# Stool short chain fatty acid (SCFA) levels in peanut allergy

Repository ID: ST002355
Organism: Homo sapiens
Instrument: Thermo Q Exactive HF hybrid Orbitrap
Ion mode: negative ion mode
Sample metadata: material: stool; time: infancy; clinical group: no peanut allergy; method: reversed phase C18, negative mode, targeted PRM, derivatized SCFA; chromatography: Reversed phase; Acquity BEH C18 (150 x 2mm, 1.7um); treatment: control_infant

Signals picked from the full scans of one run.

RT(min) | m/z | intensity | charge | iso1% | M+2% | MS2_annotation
4.76 | 210.052 | 1.4e5 | 1 | 10 | - |
4.80 | 229.988 | 3.5e4 | - | - | - |
4.94 | 337.116 | 6.5e4 | 1 | 16 | - |
5.07 | 357.084 | 4.0e4 | 1 | 22 | - |
5.09 | 334.116 | 3.2e4 | 1 | 16 | - |
5.19 | 331.066 | 1.8e5 | 1 | 13 | - |
5.19 | 377.072 | 1.7e5 | 1 | 16 | - |
5.19 | 299.055 | 4.5e4 | 1 | 13 | 33 |
5.19 | 359.969 | 3.0e4 | - | - | - |
5.19 | 263.079 | 1.9e6 | 1 | 12 | 1 |
5.19 | 326.074 | 4.2e4 | 1 | 16 | - |
5.19 | 408.001 | 3.9e4 | 1 | 15 | - |
5.19 | 264.076 | 2.8e4 | - | - | - |
5.19 | 360.978 | 2.8e4 | - | - | - |
5.20 | 399.054 | 3.8e4 | 1 | 17 | - |
5.20 | 212.882 | 3.9e4 | - | - | - |
5.31 | 215.009 | 5.5e4 | 1 | 9 | - |
5.41 | 197.963 | 1.2e5 | - | - | - |
5.49 | 224.067 | 2.1e5 | 1 | 10 | - |
5.49 | 338.061 | 5.4e4 | 1 | 14 | - |
5.53 | 276.932 | 6.1e4 | 1 | 9 | 69 |
5.53 | 216.018 | 4.9e4 | - | - | - |
5.55 | 180.041 | 1.8e6 | 1 | 8 | 1 |
5.55 | 294.034 | 3.3e5 | 1 | 11 | - |
5.55 | 248.029 | 4.8e4 | 1 | 12 | - |
5.55 | 243.037 | 4.1e4 | - | - | - |
5.55 | 181.038 | 2.4e4 | - | - | - |
5.59 | 238.083 | 7.9e4 | 1 | 13 | - |
5.59 | 253.060 | 2.5e4 | - | - | - |
5.60 | 352.076 | 2.4e4 | - | - | - |
5.60 | 252.062 | 2.4e6 | 1 | 11 | 1 | C10H10N3O5-
5.60 | 320.050 | 3.0e5 | 1 | 11 | - |
5.60 | 388.038 | 4.5e4 | 1 | 14 | - |
5.60 | 310.021 | 4.4e4 | 1 | 14 | 34 |
5.60 | 342.032 | 4.1e4 | 1 | 11 | - |
5.66 | 268.094 | 7.4e4 | 1 | 14 | - |
5.66 | 382.087 | 2.4e4 | - | - | - |
5.66 | 346.116 | 7.7e4 | 1 | 17 | - |
5.69 | 215.009 | 5.2e4 | - | - | - |
5.71 | 197.024 | 9.3e4 | 1 | 10 | - |
5.72 | 232.764 | 5.1e4 | - | - | - |
5.72 | 197.124 | 2.3e5 | - | - | - |
5.72 | 153.052 | 4.1e4 | - | - | - |
5.73 | 312.066 | 3.3e4 | - | - | - |
5.73 | 312.072 | 2.6e5 | - | - | - |
5.73 | 210.884 | 9.3e4 | - | - | - |
5.73 | 234.761 | 3.5e4 | - | - | - |
5.73 | 230.956 | 2.7e4 | - | - | - |
5.73 | 293.967 | 1.5e5 | - | - | - |
5.73 | 297.962 | 3.1e4 | - | - | - |
5.74 | 243.081 | 3.6e5 | - | - | - |
5.74 | 153.052 | 6.0e4 | - | - | - |
5.74 | 311.069 | 2.4e6 | - | - | - |
5.74 | 194.009 | 1.8e5 | - | - | - |
5.74 | 395.159 | 1.2e5 | 1 | 23 | - |
5.74 | 199.082 | 1.2e5 | 1 | 23 | - |
5.74 | 212.979 | 1.1e5 | - | - | - |
5.74 | 295.053 | 8.6e4 | - | - | - |
5.74 | 295.043 | 4.7e4 | - | - | - |
5.74 | 254.917 | 2.7e4 | - | - | - |
5.74 | 300.997 | 2.6e4 | - | - | - |
5.75 | 197.811 | 2.5e4 | - | - | - |
5.75 | 198.072 | 4.1e5 | - | - | - |
5.75 | 178.025 | 6.9e4 | - | - | - |
5.75 | 287.108 | 4.4e4 | - | - | - |
5.75 | 181.976 | 3.4e4 | - | - | - |
5.75 | 331.970 | 2.8e4 | - | - | - |
5.75 | 203.327 | 2.6e4 | - | - | - |
5.75 | 447.053 | 2.5e4 | - | - | - |
5.76 | 341.998 | 1.5e5 | 1 | 12 | - |
5.76 | 154.069 | 4.6e4 | - | - | - |
5.76 | 324.120 | 3.8e4 | - | - | - |
5.76 | 327.139 | 3.7e4 | - | - | - |
5.76 | 431.136 | 3.3e4 | - | - | - |
5.76 | 313.073 | 3.2e4 | - | - | - |
5.76 | 233.052 | 1.5e6 | 1 | 10 | 35 |
5.76 | 260.072 | 3.3e5 | 1 | 11 | - |
5.76 | 196.061 | 1.8e5 | - | - | - |
5.76 | 295.964 | 9.7e4 | - | - | - |
5.76 | 153.052 | 6.2e4 | - | - | - |
5.76 | 294.974 | 5.6e4 | - | - | - |
5.76 | 296.972 | 4.0e4 | - | - | - |
5.76 | 305.003 | 3.6e4 | - | - | - |
5.76 | 241.066 | 3.0e4 | - | - | - |
5.77 | 197.075 | 3.6e7 | 1 | 9 | 1 |
5.77 | 230.033 | 1.4e6 | - | - | - |
5.77 | 232.031 | 4.4e5 | 1 | 10 | - |
5.77 | 195.054 | 3.6e5 | - | - | - |
5.77 | 392.141 | 1.9e5 | - | - | - |
5.77 | 265.063 | 1.7e5 | - | - | - |
5.77 | 409.986 | 1.4e5 | 1 | 16 | - |
5.77 | 389.122 | 1.1e5 | 1 | 18 | - |
5.77 | 151.050 | 8.0e4 | - | - | - |
5.77 | 428.117 | 4.9e4 | 1 | 23 | 36 |
5.77 | 291.956 | 4.4e4 | - | - | - |
5.77 | 292.025 | 4.3e4 | - | - | - |
5.77 | 244.085 | 4.0e4 | - | - | - |
5.77 | 425.099 | 2.5e4 | - | - | - |
5.77 | 196.069 | 3.5e5 | - | - | - |
5.77 | 257.053 | 2.7e5 | - | - | - |
5.77 | 338.979 | 1.3e5 | 1 | 13 | - |
5.77 | 290.948 | 1.2e5 | 1 | 11 | 66 |
5.77 | 300.977 | 3.4e4 | - | - | - |
5.77 | 328.951 | 2.5e4 | - | - | - |
5.77 | 310.063 | 2.5e4 | - | - | - |
5.77 | 303.995 | 4.2e4 | - | - | - |
5.77 | 299.001 | 4.0e4 | - | - | - |
5.77 | 294.943 | 2.6e4 | - | - | - |
5.78 | 194.057 | 3.4e7 | 1 | 9 | - |
5.78 | 308.050 | 2.3e6 | 1 | 12 | - |
5.78 | 240.062 | 3.1e5 | - | - | - |
5.78 | 158.978 | 1.9e5 | - | - | - |
5.78 | 152.046 | 1.4e5 | - | - | - |
5.78 | 406.967 | 1.4e5 | - | - | - |
5.78 | 360.132 | 1.2e5 | 1 | 19 | - |
5.78 | 292.034 | 6.0e4 | - | - | - |
5.78 | 230.766 | 4.4e4 | - | - | - |
5.78 | 295.982 | 4.0e4 | - | - | - |
5.78 | 393.144 | 3.9e4 | - | - | - |
5.78 | 176.046 | 2.9e4 | - | - | - |
5.79 | 262.045 | 1.4e5 | 1 | 12 | - |
5.79 | 164.947 | 1.3e5 | - | - | - |
5.79 | 231.037 | 1.1e5 | - | - | - |
5.79 | 168.989 | 6.2e4 | - | - | - |
5.79 | 284.089 | 4.3e4 | - | - | - |
5.79 | 258.056 | 2.9e4 | - | - | - |
5.79 | 153.063 | 2.5e4 | - | - | - |
5.79 | 474.955 | 2.4e4 | - | - | - |
5.79 | 293.954 | 2.8e4 | - | - | - |
5.80 | 197.125 | 5.8e4 | - | - | - |
5.80 | 330.094 | 2.9e4 | - | - | - |
5.80 | 171.065 | 3.1e4 | - | - | - |
5.80 | 153.052 | 2.4e4 | - | - | - |
5.86 | 157.011 | 5.8e4 | - | - | - |
5.86 | 266.924 | 2.4e4 | - | - | - |
5.87 | 305.064 | 3.3e4 | - | - | - |
5.89 | 164.947 | 1.0e5 | - | - | - |
5.91 | 252.099 | 9.6e4 | 1 | 13 | - |
5.94 | 265.911 | 2.5e4 | - | - | - |
5.96 | 215.009 | 5.0e4 | 1 | 7 | - |
6.03 | 428.119 | 5.8e4 | 1 | 18 | - |
6.03 | 360.132 | 5.8e5 | 1 | 18 | 1 |
6.03 | 474.124 | 2.7e4 | 1 | 19 | - |
6.11 | 233.953 | 1.5e5 | 1 | 6 | 9 |
6.15 | 154.014 | 3.4e4 | - | - | - |
6.20 | 321.114 | 6.0e4 | 1 | 17 | - |
6.20 | 419.013 | 3.9e4 | 1 | 14 | 75 |
6.25 | 257.068 | 5.3e4 | 1 | 12 | - |
6.31 | 278.115 | 4.2e4 | 1 | 13 | - |
6.35 | 282.073 | 3.8e4 | 1 | 12 | - |
6.49 | 264.063 | 3.2e4 | 1 | 12 | - |
6.61 | 238.083 | 9.1e4 | 1 | 11 | - |
6.61 | 352.076 | 3.1e4 | 1 | 12 | - |
6.65 | 197.963 | 1.4e5 | - | - | - |
6.71 | 234.052 | 5.7e5 | 1 | 11 | 1 |
6.71 | 280.058 | 2.4e4 | 1 | 12 | - |
6.85 | 252.063 | 9.1e4 | 1 | 11 | - |
6.86 | 206.057 | 7.0e4 | 1 | 11 | - |
6.88 | 213.047 | 8.9e4 | - | - | - |
6.89 | 187.097 | 7.8e4 | - | - | - |
6.89 | 325.118 | 3.6e4 | - | - | - |
6.89 | 214.163 | 2.4e4 | - | - | - |
6.90 | 331.040 | 2.5e4 | - | - | - |
6.90 | 328.094 | 4.2e4 | - | - | - |
6.90 | 320.024 | 4.2e4 | - | - | - |
6.91 | 327.097 | 3.6e6 | 1 | 12 | 1 |
6.91 | 311.003 | 6.2e4 | - | - | - |
6.91 | 313.001 | 4.7e4 | - | - | - |
6.91 | 494.002 | 3.5e4 | - | - | - |
6.91 | 249.964 | 3.1e4 | - | - | - |
6.92 | 213.104 | 5.4e7 | 1 | 10 | 1 |
6.92 | 249.081 | 2.5e6 | 1 | 12 | 34 |
6.92 | 276.100 | 5.5e5 | 1 | 11 | - |
6.92 | 281.092 | 2.3e5 | 1 | 10 | - |
6.92 | 426.014 | 2.0e5 | 1 | 13 | - |
6.92 | 358.027 | 1.8e5 | 1 | 10 | - |
6.92 | 463.192 | 8.7e4 | 1 | 20 | 46 |
6.92 | 315.029 | 6.3e4 | 1 | 20 | 49 |
6.92 | 170.943 | 6.1e4 | - | - | - |
6.92 | 303.136 | 5.9e4 | - | - | - |
6.92 | 227.092 | 5.7e4 | - | - | - |
6.92 | 311.072 | 4.9e4 | - | - | - |
6.92 | 313.990 | 3.4e4 | - | - | - |
6.92 | 214.101 | 6.0e5 | 1 | 9 | - |
6.92 | 259.110 | 5.6e5 | 1 | 10 | - |
6.92 | 427.216 | 3.1e5 | 1 | 19 | - |
6.92 | 311.081 | 7.7e4 | - | - | - |
6.92 | 248.074 | 7.5e4 | - | - | - |
6.92 | 416.133 | 3.4e4 | - | - | - |
6.92 | 170.098 | 3.0e4 | - | - | - |
6.93 | 212.098 | 1.5e6 | - | - | - |
6.93 | 343.167 | 3.7e4 | - | - | - |
6.93 | 347.998 | 3.4e4 | - | - | - |
6.93 | 250.071 | 3.2e4 | - | - | - |
6.93 | 250.078 | 3.1e4 | - | - | - |
6.93 | 321.032 | 3.1e4 | - | - | - |
6.93 | 309.995 | 2.4e5 | 1 | 11 | 67 |
6.94 | 388.011 | 2.5e4 | - | - | - |
6.94 | 326.091 | 1.1e5 | - | - | - |
6.96 | 422.184 | 2.7e4 | - | - | - |
6.96 | 170.943 | 6.6e4 | - | - | - |
6.96 | 232.764 | 2.8e4 | - | - | - |
6.96 | 420.983 | 2.4e4 | - | - | - |
6.97 | 208.072 | 5.1e6 | 1 | 10 | 1 |
6.97 | 244.049 | 2.2e5 | 1 | 10 | 31 |
6.97 | 209.070 | 5.6e4 | - | - | - |
6.97 | 322.066 | 4.6e5 | 1 | 12 | - |
6.97 | 271.069 | 5.8e4 | - | - | - |
6.97 | 254.078 | 3.4e4 | - | - | - |
6.97 | 213.049 | 9.8e4 | - | - | - |
6.97 | 215.009 | 3.5e4 | - | - | - |
6.98 | 304.963 | 5.1e4 | - | - | - |
6.98 | 306.961 | 3.0e4 | - | - | - |
6.99 | 213.047 | 2.8e4 | - | - | - |
6.99 | 190.928 | 1.1e5 | - | - | - |
7.11 | 316.094 | 3.7e4 | 1 | 15 | - |
7.11 | 362.100 | 2.5e4 | 1 | 17 | - |
7.11 | 241.054 | 2.4e4 | - | - | - |
7.11 | 319.080 | 3.5e4 | 1 | 15 | - |
7.21 | 180.041 | 2.5e4 | - | - | - |
7.31 | 227.092 | 5.0e4 | - | - | - |
7.32 | 362.969 | 8.8e4 | 1 | 8 | 70 |
7.32 | 267.076 | 3.0e4 | - | - | - |
7.33 | 234.052 | 9.9e5 | 1 | 11 | 1 |
7.33 | 380.071 | 4.7e5 | 1 | 13 | - |
7.33 | 302.055 | 1.7e5 | 1 | 14 | 31 |
7.33 | 334.066 | 6.1e4 | 1 | 17 | - |
7.33 | 266.078 | 3.1e6 | 1 | 12 | 1 |
7.33 | 302.040 | 2.9e4 | - | - | - |
7.33 | 363.978 | 2.6e4 | 1 | 14 | 63 |
7.34 | 329.074 | 1.1e5 | - | - | - |
7.35 | 260.044 | 7.0e4 | - | - | - |
7.36 | 306.050 | 4.3e4 | 1 | 14 | - |
7.38 | 164.947 | 7.6e4 | - | - | - |
7.44 | 272.035 | 1.9e5 | 1 | 9 | 4 |
7.48 | 210.052 | 5.2e4 | 1 | 9 | - |
7.63 | 197.963 | 1.4e5 | - | - | - |
7.67 | 220.072 | 3.5e4 | 1 | 12 | - |
7.72 | 192.928 | 1.2e5 | - | - | - |
7.76 | 220.072 | 8.7e4 | 1 | 14 | - |
7.82 | 265.926 | 1.5e5 | 1 | 7 | 12 |
7.85 | 252.099 | 4.4e4 | 1 | 13 | - |
7.86 | 334.068 | 2.5e4 | 1 | 15 | - |
7.90 | 273.063 | 5.7e4 | 1 | 15 | - |
7.93 | 201.113 | 6.2e4 | - | - | - |
7.96 | 252.012 | 1.5e5 | 1 | 9 | - |
7.96 | 277.047 | 3.0e4 | 1 | 14 | - |
7.98 | 220.072 | 5.3e4 | 1 | 12 | - |
8.04 | 300.099 | 4.7e4 | 1 | 21 | - |
8.05 | 228.125 | 5.9e4 | - | - | - |
8.05 | 240.929 | 2.6e4 | - | - | - |
8.06 | 325.993 | 4.5e4 | - | - | - |
8.07 | 340.103 | 6.0e5 | 1 | 8 | - |
8.07 | 400.014 | 3.4e4 | - | - | - |
8.07 | 370.030 | 2.4e5 | 1 | 15 | - |
8.07 | 323.006 | 7.2e4 | - | - | - |
8.07 | 355.170 | 5.8e4 | - | - | - |
8.07 | 325.004 | 5.0e4 | - | - | - |
8.07 | 209.112 | 4.2e4 | - | - | - |
8.07 | 182.101 | 3.4e4 | - | - | - |
8.07 | 395.020 | 3.3e4 | - | - | - |
8.07 | 317.003 | 2.6e4 | - | - | - |
8.08 | 451.222 | 9.4e5 | 1 | 23 | 3 |
8.08 | 226.104 | 8.8e5 | 1 | 12 | 8 |
8.08 | 271.113 | 8.0e5 | 1 | 15 | - |
8.08 | 293.095 | 4.0e5 | 1 | 18 | - |
8.08 | 321.998 | 3.0e5 | 1 | 11 | - |
8.08 | 323.084 | 1.1e5 | 1 | 14 | - |
8.08 | 323.075 | 9.1e4 | - | - | - |
8.08 | 206.972 | 8.3e4 | - | - | - |
8.08 | 343.043 | 7.7e4 | - | - | - |
8.08 | 332.027 | 7.6e4 | - | - | - |
8.08 | 224.213 | 6.3e4 | - | - | - |
8.08 | 334.025 | 3.3e4 | - | - | - |
8.08 | 335.033 | 2.7e4 | - | - | - |
8.08 | 366.035 | 2.4e4 | - | - | - |
8.08 | 225.107 | 9.4e7 | 1 | 10 | 1 |
8.08 | 261.084 | 5.0e6 | 1 | 11 | 31 |
8.08 | 339.100 | 4.4e6 | - | - | - |
8.08 | 288.103 | 9.0e5 | 1 | 14 | - |
8.08 | 487.199 | 2.7e5 | 1 | 21 | 28 |
8.08 | 438.017 | 2.6e5 | 1 | 21 | - |
8.08 | 327.032 | 1.0e5 | 1 | 17 | 52 |
8.08 | 315.139 | 7.1e4 | - | - | - |
8.08 | 262.081 | 6.0e4 | - | - | - |
8.08 | 333.035 | 4.1e4 | - | - | - |
8.08 | 301.123 | 3.2e4 | - | - | - |
8.09 | 224.101 | 3.4e5 | - | - | - |
8.09 | 444.128 | 4.7e4 | - | - | - |
8.09 | 324.999 | 2.8e4 | - | - | - |
8.10 | 360.001 | 4.1e4 | - | - | - |
8.10 | 258.065 | 3.1e4 | - | - | - |
8.10 | 222.088 | 5.3e5 | 1 | 12 | - | C10H12N3O3-
8.11 | 184.915 | 8.8e4 | - | - | - |
8.11 | 170.943 | 6.2e4 | - | - | - |
8.11 | 215.009 | 4.1e4 | - | - | - |
8.13 | 197.963 | 5.6e4 | - | - | - |
8.14 | 192.928 | 1.3e5 | - | - | - |
8.14 | 197.923 | 2.8e4 | - | - | - |
8.15 | 229.132 | 1.9e5 | 1 | 11 | - |
8.16 | 225.044 | 3.7e4 | - | - | - |
8.17 | 225.165 | 1.0e5 | 1 | 17 | - |
8.17 | 224.212 | 5.4e4 | - | - | - |
8.17 | 254.060 | 5.0e4 | - | - | - |
8.17 | 374.907 | 2.4e4 | - | - | - |
8.18 | 339.100 | 4.2e6 | 1 | 12 | 1 |
8.18 | 323.075 | 8.0e4 | - | - | - |
8.18 | 332.027 | 6.0e4 | - | - | - |
8.18 | 340.097 | 4.5e4 | - | - | - |
8.18 | 262.081 | 4.4e4 | - | - | - |
8.18 | 333.035 | 4.3e4 | - | - | - |
8.19 | 271.113 | 8.2e5 | 1 | 13 | - |
8.19 | 293.095 | 3.1e5 | 1 | 13 | - |
8.19 | 370.030 | 2.3e5 | 1 | 14 | - |
8.19 | 323.996 | 2.0e5 | 1 | 10 | - |
8.19 | 323.084 | 1.0e5 | - | - | - |
8.19 | 327.032 | 9.8e4 | - | - | - |
8.19 | 315.139 | 8.1e4 | - | - | - |
8.19 | 343.043 | 6.9e4 | - | - | - |
8.19 | 355.170 | 5.3e4 | - | - | - |
8.19 | 225.107 | 7.4e7 | 1 | 11 | - |
8.19 | 261.084 | 4.0e6 | 1 | 11 | 32 |
8.19 | 288.103 | 8.1e5 | 1 | 11 | 2 |
8.19 | 451.222 | 7.8e5 | 1 | 18 | 2 |
8.19 | 438.017 | 2.3e5 | 1 | 17 | - |
8.19 | 487.199 | 1.7e5 | 1 | 19 | 29 |
8.19 | 323.006 | 8.6e4 | - | - | - |
8.19 | 325.004 | 5.6e4 | - | - | - |
8.19 | 360.001 | 4.4e4 | - | - | - |
8.19 | 400.014 | 2.7e4 | - | - | - |
8.20 | 226.104 | 7.7e5 | 1 | 10 | 9 |
8.20 | 209.112 | 3.4e4 | - | - | - |
8.20 | 182.101 | 3.1e4 | - | - | - |
8.20 | 152.046 | 3.0e4 | - | - | - |
8.20 | 335.033 | 2.7e4 | - | - | - |
8.21 | 224.101 | 2.5e5 | - | - | - |
8.21 | 448.203 | 1.4e5 | 1 | 19 | - |
8.21 | 329.028 | 3.8e4 | - | - | - |
8.21 | 240.929 | 2.5e4 | - | - | - |
8.22 | 222.088 | 8.6e6 | 1 | 10 | - | C10H12N3O3-
8.22 | 258.065 | 4.2e5 | 1 | 10 | 31 | C10H13ClN3O3-
8.22 | 225.165 | 3.2e5 | - | - | - |
8.22 | 403.101 | 2.5e5 | 1 | 17 | - |
8.22 | 285.084 | 9.5e4 | - | - | - |
8.22 | 268.094 | 8.8e4 | - | - | - |
8.22 | 367.011 | 2.8e4 | - | - | - |
8.22 | 223.085 | 8.3e4 | - | - | - |
8.22 | 170.943 | 5.9e4 | - | - | - |
8.23 | 290.076 | 3.8e4 | - | - | - |
8.23 | 434.998 | 3.3e4 | - | - | - |
8.24 | 336.081 | 4.8e5 | 1 | 15 | - | C12H13F3N3O5-
8.25 | 225.048 | 1.5e5 | 1 | 9 | - |
8.25 | 458.143 | 1.3e5 | 1 | 20 | - |
8.25 | 318.979 | 4.5e4 | - | - | - |
8.25 | 205.935 | 4.1e4 | - | - | - |
8.25 | 222.148 | 3.8e4 | - | - | - |
8.25 | 453.286 | 3.1e4 | 1 | 30 | - |
8.25 | 407.280 | 2.8e4 | - | - | - |
8.25 | 320.977 | 2.6e4 | - | - | - |
8.28 | 213.104 | 4.8e4 | - | - | - |
8.33 | 255.070 | 5.8e4 | - | - | - |
8.36 | 433.111 | 6.3e4 | 1 | 21 | - |
8.36 | 463.122 | 2.6e4 | 1 | 18 | - |
8.45 | 417.117 | 3.6e4 | 1 | 20 | - |
8.46 | 498.290 | 3.4e4 | 1 | 27 | - |
8.48 | 343.158 | 4.7e4 | - | - | - |
8.49 | 414.092 | 1.3e5 | 1 | 20 | - |
8.49 | 363.095 | 3.2e4 | 1 | 19 | - |
8.49 | 300.099 | 1.6e5 | 1 | 17 | - |
8.49 | 346.104 | 1.2e5 | 1 | 20 | - |
8.49 | 336.076 | 2.8e4 | 1 | 17 | 34 |
8.58 | 197.963 | 1.3e5 | - | - | - |
8.64 | 222.052 | 2.6e4 | - | - | - |
8.65 | 212.910 | 3.8e4 | - | - | - |
8.66 | 450.102 | 1.4e5 | 1 | 19 | - |
8.66 | 379.234 | 2.9e4 | 1 | 25 | - |
8.67 | 485.005 | 7.8e4 | 1 | 14 | 75 |
8.67 | 485.994 | 3.4e4 | - | - | - |
8.67 | 445.065 | 3.2e4 | 1 | 20 | 31 |
8.67 | 387.106 | 5.0e6 | 1 | 17 | 2 |
8.67 | 455.093 | 2.9e5 | 1 | 18 | 3 |
8.67 | 423.083 | 2.3e5 | 1 | 18 | 34 |
8.67 | 388.104 | 7.0e4 | - | - | - |
8.67 | 373.090 | 6.7e4 | 1 | 20 | - |
8.68 | 483.997 | 4.8e4 | - | - | - |
8.69 | 215.009 | 2.6e4 | - | - | - |
8.72 | 417.117 | 1.0e5 | 1 | 19 | - |
8.73 | 197.923 | 2.5e4 | - | - | - |
8.76 | 211.097 | 5.1e4 | - | - | - |
8.84 | 165.978 | 1.1e5 | 1 | 8 | 8 |
8.84 | 263.878 | 1.8e5 | - | - | - |
8.84 | 265.875 | 1.2e5 | - | - | - |
8.84 | 363.774 | 3.0e4 | - | - | - |
8.84 | 267.873 | 2.8e4 | - | - | - |
8.86 | 455.096 | 1.8e5 | 1 | 21 | 2 |
8.95 | 352.854 | 3.2e4 | - | - | - |
8.96 | 401.122 | 4.7e4 | 1 | 17 | - |
9.00 | 215.128 | 1.1e5 | 1 | 13 | - |
9.01 | 266.115 | 4.0e4 | 1 | 12 | - |
9.04 | 341.143 | 3.4e4 | 1 | 16 | - |
